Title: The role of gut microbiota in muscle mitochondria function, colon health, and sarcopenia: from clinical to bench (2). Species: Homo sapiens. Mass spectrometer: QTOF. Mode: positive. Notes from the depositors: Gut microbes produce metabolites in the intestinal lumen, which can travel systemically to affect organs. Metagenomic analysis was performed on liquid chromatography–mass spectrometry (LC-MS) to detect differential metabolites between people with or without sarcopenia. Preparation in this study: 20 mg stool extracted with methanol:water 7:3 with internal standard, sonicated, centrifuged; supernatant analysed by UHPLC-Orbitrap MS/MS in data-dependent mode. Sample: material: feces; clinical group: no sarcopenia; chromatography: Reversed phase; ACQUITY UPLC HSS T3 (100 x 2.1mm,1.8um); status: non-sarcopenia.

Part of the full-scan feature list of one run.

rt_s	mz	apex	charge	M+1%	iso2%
68	246.2	4.4e2	-	-	-
68	290.1	4.4e2	-	-	-
68	217.1	4.1e2	-	-	-
68	152.1	4.0e2	-	-	-
68	213.1	3.6e2	-	-	-
68	239.1	3.4e2	-	-	-
68	226.1	3.3e2	-	-	-
68	285.1	1.7e3	1	20	-
68	258.1	1.3e3	-	-	-
68	204.1	1.2e3	-	-	-
68	321.2	1.0e3	-	-	-
68	186.1	9.5e2	-	-	-
68	263.1	7.4e2	-	-	-
68	233.1	7.1e2	-	-	-
68	126.1	6.2e2	-	-	-
68	274.1	5.7e2	-	-	-
68	261.1	5.2e2	-	-	-
68	243.1	4.6e2	-	-	-
68	329.1	3.9e2	-	-	-
68	421.1	3.8e2	-	-	-
68	242.1	3.8e2	-	-	-
68	224.1	3.6e2	-	-	-
68	253.1	3.3e2	-	-	-
68	248.1	2.3e2	-	-	-
69	69.1	1.9e3	-	-	-
69	113.0	1.6e3	-	-	-
69	240.1	1.0e3	-	-	-
69	353.1	8.2e2	-	-	-
69	274.1	6.8e2	-	-	-
69	166.1	6.7e2	-	-	-
69	267.1	3.9e2	-	-	-
69	220.1	3.7e2	-	-	-
69	95.1	3.4e2	-	-	-
69	119.1	1.5e3	-	-	-
69	315.2	4.8e2	-	-	-
69	164.1	3.8e2	-	-	-
69	224.1	3.0e2	-	-	-
69	98.1	3.0e2	-	-	-
70	167.1	1.2e3	-	-	-
70	244.2	1.1e3	-	-	-
70	247.1	4.9e2	-	-	-
70	157.0	1.6e3	-	-	-
70	261.1	4.6e2	-	-	-
70	51.5	2.9e2	-	-	-
71	473.3	8.0e2	-	-	-
71	77.0	6.6e2	-	-	-
71	181.1	1.9e3	-	-	-
71	167.1	9.8e2	-	-	-
71	220.2	4.5e2	-	-	-
72	305.1	5.4e2	-	-	-
73	230.1	9.4e2	-	-	-
73	158.1	5.6e2	-	-	-
73	198.1	3.6e2	-	-	-
73	355.2	2.9e2	-	-	-
73	233.1	1.3e3	-	-	-
73	178.0	5.2e2	-	-	-
74	122.1	1.5e3	-	-	-
74	232.0	6.8e2	-	-	-
74	140.1	3.0e2	-	-	-
74	192.1	5.8e2	-	-	-
74	221.0	5.6e2	-	-	-
74	176.1	4.2e2	-	-	-
74	130.1	4.0e2	-	-	-
74	128.1	3.7e2	-	-	-
74	219.0	3.5e2	-	-	-
74	444.3	3.1e2	-	-	-
75	240.1	1.9e3	-	-	-
75	236.0	1.0e3	-	-	-
75	69.1	9.2e2	-	-	-
75	283.1	6.8e2	-	-	-
75	203.1	6.3e2	-	-	-
75	114.0	5.9e2	-	-	-
75	202.0	5.6e2	-	-	-
75	209.1	4.4e2	-	-	-
75	195.0	3.6e2	-	-	-
75	166.1	1.5e3	-	-	-
75	174.1	9.2e2	-	-	-
75	217.2	7.7e2	-	-	-
75	128.1	5.9e2	-	-	-
75	94.0	4.0e2	-	-	-
75	155.1	3.5e2	-	-	-
75	346.2	3.1e2	-	-	-
76	84.1	1.3e3	-	-	-
76	264.1	1.3e3	-	-	-
76	159.0	1.7e3	-	-	-
76	382.1	1.6e3	1	26	-
76	226.1	3.8e2	-	-	-
76	94.1	3.5e2	-	-	-
76	206.1	2.8e2	-	-	-
77	171.1	1.3e3	-	-	-
77	274.1	3.8e2	-	-	-
77	227.1	3.7e2	-	-	-
77	251.1	3.7e2	-	-	-
77	186.0	1.3e3	-	-	-
77	71.0	6.2e2	-	-	-
77	110.0	4.7e2	-	-	-
77	204.0	3.5e2	-	-	-
78	101.0	8.3e2	-	-	-
78	267.1	6.4e2	-	-	-
78	173.1	6.3e2	-	-	-
78	255.2	4.8e2	-	-	-
78	314.1	4.7e2	-	-	-
78	367.1	3.7e2	-	-	-
78	245.2	3.3e2	-	-	-
78	258.1	3.1e2	-	-	-
78	85.0	3.0e2	-	-	-
78	74.1	1.1e3	-	-	-
78	173.1	8.6e2	-	-	-
78	559.1	4.4e2	-	-	-
78	155.1	3.5e2	-	-	-
78	246.0	2.9e2	-	-	-
79	173.2	6.6e2	-	-	-
79	156.1	6.4e2	-	-	-
79	151.1	3.9e2	-	-	-
79	231.1	1.2e3	-	-	-
79	111.1	6.0e2	-	-	-
79	335.1	4.0e2	-	-	-
79	242.1	3.8e2	-	-	-
79	146.1	3.6e2	-	-	-
79	389.2	3.5e2	-	-	-
79	129.0	2.8e2	-	-	-
80	83.0	1.0e3	-	-	-
80	306.1	7.9e2	-	-	-
80	141.0	5.3e2	-	-	-
80	87.1	4.4e2	-	-	-
80	322.1	4.2e2	-	-	-
80	245.1	8.9e2	-	-	-
80	128.1	8.3e2	-	-	-
80	208.1	6.3e2	-	-	-
80	259.0	3.6e2	-	-	-
81	101.0	9.5e2	-	-	-
81	125.1	6.3e2	-	-	-
81	222.1	3.6e2	-	-	-
81	198.1	8.2e2	-	-	-
81	141.0	6.3e2	-	-	-
81	61.0	3.4e2	-	-	-
81	85.0	3.0e2	-	-	-
82	142.1	1.7e3	-	-	-
82	230.1	1.2e3	-	-	-
82	98.1	7.9e2	-	-	-
82	252.1	6.2e2	-	-	-
82	212.1	5.3e2	-	-	-
82	322.1	5.1e2	-	-	-
82	403.1	4.3e2	-	-	-
82	223.1	4.2e2	-	-	-
82	124.1	3.7e2	-	-	-
82	300.2	3.7e2	-	-	-
82	240.1	3.5e2	-	-	-
82	214.1	2.8e2	-	-	-
82	127.1	1.1e3	-	-	-
82	271.1	2.9e2	-	-	-
83	217.1	8.2e2	-	-	-
83	143.0	7.8e2	-	-	-
83	229.2	2.5e2	-	-	-
84	128.1	8.8e2	-	-	-
84	123.1	5.4e2	-	-	-
84	187.2	5.0e2	-	-	-
84	144.1	4.6e2	-	-	-
84	166.1	4.0e2	-	-	-
84	126.1	3.8e2	-	-	-
84	226.1	3.6e2	-	-	-
84	51.5	2.8e2	-	-	-
84	81.0	2.7e2	-	-	-
84	224.1	1.1e3	-	-	-
85	72.1	1.0e3	-	-	-
85	267.1	4.1e2	-	-	-
85	251.1	2.9e2	-	-	-
85	217.2	1.8e3	-	-	-
85	229.1	1.6e3	-	-	-
85	153.1	7.3e2	-	-	-
85	181.0	7.1e2	-	-	-
85	210.1	6.0e2	-	-	-
85	209.1	4.8e2	-	-	-
86	86.1	9.0e2	-	-	-
86	375.2	7.4e2	-	-	-
86	136.1	5.7e2	-	-	-
86	150.1	3.5e2	-	-	-
86	352.1	8.7e2	-	-	-
86	181.1	4.0e2	-	-	-
86	183.1	3.4e2	-	-	-
86	61.5	3.0e2	-	-	-
87	225.1	1.8e3	-	-	-
87	126.1	7.7e2	-	-	-
87	143.1	4.5e2	-	-	-
87	275.1	3.2e2	-	-	-
88	140.1	8.6e2	-	-	-
88	152.1	1.6e3	-	-	-
88	188.1	5.2e2	-	-	-
88	359.1	3.9e2	-	-	-
88	151.1	3.5e2	-	-	-
88	140.1	2.5e2	-	-	-
89	83.0	1.1e3	-	-	-
89	258.1	5.6e2	-	-	-
89	169.0	3.0e2	-	-	-
89	74.9	2.9e2	-	-	-
89	150.1	8.7e2	-	-	-
89	173.1	5.6e2	-	-	-
90	155.1	1.3e3	-	-	-
90	786.3	7.9e2	-	-	-
90	101.0	7.1e2	-	-	-
90	105.0	4.7e2	-	-	-
90	107.0	4.5e2	-	-	-
90	137.1	4.4e2	-	-	-
90	271.1	3.0e2	-	-	-
90	354.1	2.9e2	-	-	-
90	152.1	1.4e3	-	-	-
90	311.1	4.3e2	-	-	-
91	158.0	9.7e2	-	-	-
91	158.1	8.9e2	-	-	-
91	189.2	5.5e2	-	-	-
91	125.0	4.8e2	-	-	-
91	129.0	3.4e2	-	-	-
91	78.0	3.2e2	-	-	-
91	85.0	3.0e2	-	-	-
92	481.2	3.5e2	-	-	-
92	71.0	7.9e2	-	-	-
92	302.2	5.7e2	-	-	-
92	219.1	3.5e2	-	-	-
92	272.9	3.0e2	-	-	-
92	284.0	2.9e2	-	-	-
92	230.1	2.5e2	-	-	-
93	190.9	1.9e3	-	-	-
93	204.1	1.6e3	1	17	-
93	206.0	6.7e2	-	-	-
93	247.0	5.2e2	-	-	-
93	288.0	4.0e2	-	-	-
93	330.1	3.6e2	-	-	-
93	643.2	3.3e2	-	-	-
93	245.2	9.4e2	-	-	-
93	184.1	8.4e2	-	-	-
93	116.0	4.2e2	-	-	-
93	166.1	3.8e2	-	-	-
94	127.0	2.9e2	-	-	-
94	179.1	1.2e3	-	-	-
94	126.0	5.6e2	-	-	-
94	161.1	4.7e2	-	-	-
94	227.1	3.7e2	-	-	-
95	71.0	9.9e2	-	-	-
95	245.2	8.9e2	-	-	-
95	136.1	7.2e2	-	-	-
95	125.0	4.9e2	-	-	-
95	143.0	1.2e3	-	-	-
95	181.1	8.2e2	-	-	-
95	128.1	6.1e2	-	-	-
95	155.0	3.5e2	-	-	-
95	267.1	3.2e2	-	-	-
96	387.1	1.5e3	-	-	-
96	119.1	8.4e2	-	-	-
96	219.1	6.3e2	-	-	-
96	314.2	5.7e2	-	-	-
96	183.1	4.3e2	-	-	-
96	141.0	7.0e2	-	-	-
96	109.0	3.4e2	-	-	-
96	85.0	3.3e2	-	-	-
96	185.1	3.0e2	-	-	-
96	281.2	2.4e2	-	-	-
97	103.0	7.8e2	-	-	-
97	191.0	4.7e2	-	-	-
97	170.1	4.1e2	-	-	-
97	130.1	4.0e2	-	-	-
97	200.0	3.7e2	-	-	-
97	244.2	3.3e2	-	-	-
97	190.0	3.1e2	-	-	-
97	187.1	1.1e3	-	-	-
98	81.0	1.3e3	-	-	-
98	180.1	9.1e2	-	-	-
98	238.1	3.5e2	-	-	-
98	91.0	3.3e2	-	-	-
98	217.1	2.5e2	-	-	-
98	84.1	5.0e2	-	-	-
98	128.1	5.0e2	-	-	-
98	200.1	4.8e2	-	-	-
98	359.2	4.6e2	-	-	-
98	184.1	3.7e2	-	-	-
99	260.1	8.0e2	-	-	-
99	195.1	4.6e2	-	-	-
99	211.1	2.9e2	-	-	-
99	214.1	2.8e2	-	-	-
99	199.1	1.8e3	-	-	-
99	71.0	1.0e3	-	-	-
99	114.0	8.5e2	-	-	-
99	125.0	5.3e2	-	-	-
99	85.0	4.5e2	-	-	-
99	133.9	3.1e2	-	-	-
100	232.0	1.3e3	-	-	-
100	71.0	9.8e2	-	-	-
100	304.2	5.8e2	-	-	-
100	196.1	5.6e2	-	-	-
100	136.1	5.3e2	-	-	-
100	129.1	8.5e2	-	-	-
100	172.0	7.4e2	-	-	-
100	243.1	3.3e2	-	-	-
100	497.2	3.0e2	-	-	-
101	182.1	7.0e2	-	-	-
101	172.0	6.2e2	-	-	-
101	331.9	4.0e2	-	-	-
101	235.1	3.3e2	-	-	-
102	206.1	1.9e3	-	-	-
102	203.1	1.2e3	-	-	-
102	173.1	6.4e2	-	-	-
102	69.5	4.3e2	-	-	-
102	122.1	3.5e2	-	-	-
102	352.1	1.2e3	-	-	-
102	227.1	6.2e2	-	-	-
102	155.1	3.3e2	-	-	-
103	231.0	9.9e2	-	-	-
103	212.0	9.3e2	-	-	-
103	229.1	6.1e2	-	-	-
103	112.1	5.0e2	-	-	-
103	298.1	4.3e2	-	-	-
103	253.0	3.8e2	-	-	-
103	130.1	3.7e2	-	-	-
103	211.1	2.8e2	-	-	-
103	303.0	1.8e3	-	-	-
103	172.0	1.5e3	-	-	-
103	132.1	9.1e2	-	-	-
103	318.0	8.1e2	-	-	-
103	57.0	5.4e2	-	-	-
103	215.1	3.8e2	-	-	-
103	109.0	3.1e2	-	-	-
103	217.0	3.1e2	-	-	-
103	143.1	2.8e2	-	-	-
104	87.0	1.0e3	-	-	-
104	276.1	5.1e2	-	-	-
104	155.1	4.3e2	-	-	-
104	255.2	3.5e2	-	-	-
104	245.1	3.4e2	-	-	-
104	329.1	3.2e2	-	-	-
104	287.1	3.2e2	-	-	-
104	159.1	1.6e3	-	-	-
104	111.0	1.1e3	-	-	-
104	313.1	1.1e3	-	-	-
104	407.2	1.0e3	-	-	-
104	457.1	9.9e2	-	-	-
104	298.1	9.5e2	-	-	-
104	189.1	8.9e2	-	-	-
104	219.1	8.9e2	-	-	-
104	452.2	8.9e2	-	-	-
104	177.0	7.7e2	-	-	-
104	167.1	5.6e2	-	-	-
104	473.1	4.9e2	-	-	-
104	97.0	4.7e2	-	-	-
104	279.1	4.0e2	-	-	-
104	249.0	3.9e2	-	-	-
104	215.1	3.3e2	-	-	-
104	255.1	3.0e2	-	-	-
105	203.1	1.4e3	-	-	-
105	233.1	1.2e3	-	-	-
105	255.1	7.7e2	-	-	-
105	308.1	7.1e2	-	-	-
105	297.2	6.5e2	-	-	-
105	201.1	5.0e2	-	-	-
105	212.1	4.8e2	-	-	-
105	101.0	4.7e2	-	-	-
105	486.2	4.6e2	-	-	-
105	335.1	4.1e2	-	-	-
105	95.0	4.0e2	-	-	-
105	118.1	2.9e2	-	-	-
105	139.1	2.9e2	-	-	-
105	147.0	4.5e2	-	-	-
105	209.1	4.1e2	-	-	-
105	113.1	3.8e2	-	-	-
105	83.1	3.5e2	-	-	-
105	238.1	3.1e2	-	-	-
106	72.1	5.3e2	-	-	-
106	254.1	4.8e2	-	-	-
106	200.0	3.8e2	-	-	-
106	209.1	6.4e2	-	-	-
106	91.0	2.8e2	-	-	-
106	78.0	2.7e2	-	-	-
107	69.1	5.8e2	-	-	-
107	249.1	3.8e2	-	-	-
107	273.0	3.2e2	-	-	-
107	103.1	1.7e3	-	-	-
107	246.1	3.4e2	-	-	-
107	114.1	3.1e2	-	-	-
108	267.0	6.4e2	-	-	-
108	301.1	6.1e2	-	-	-
108	280.0	4.5e2	-	-	-
108	369.1	2.9e2	-	-	-
108	149.1	1.6e3	-	-	-
108	79.1	1.2e3	-	-	-
108	91.0	9.3e2	-	-	-
108	339.0	7.2e2	-	-	-
108	210.1	5.4e2	-	-	-
108	85.0	4.0e2	-	-	-
108	190.0	3.8e2	-	-	-
108	101.0	3.2e2	-	-	-
109	204.0	9.5e2	-	-	-
109	71.0	9.1e2	-	-	-
109	175.0	8.7e2	-	-	-
109	93.1	7.4e2	-	-	-
109	188.1	5.6e2	-	-	-
109	286.0	3.6e2	-	-	-
109	463.2	3.5e2	-	-	-
109	390.7	3.2e2	-	-	-
110	191.1	1.3e3	-	-	-
110	91.1	5.3e2	-	-	-
110	357.1	4.0e2	-	-	-
110	83.0	1.3e3	-	-	-
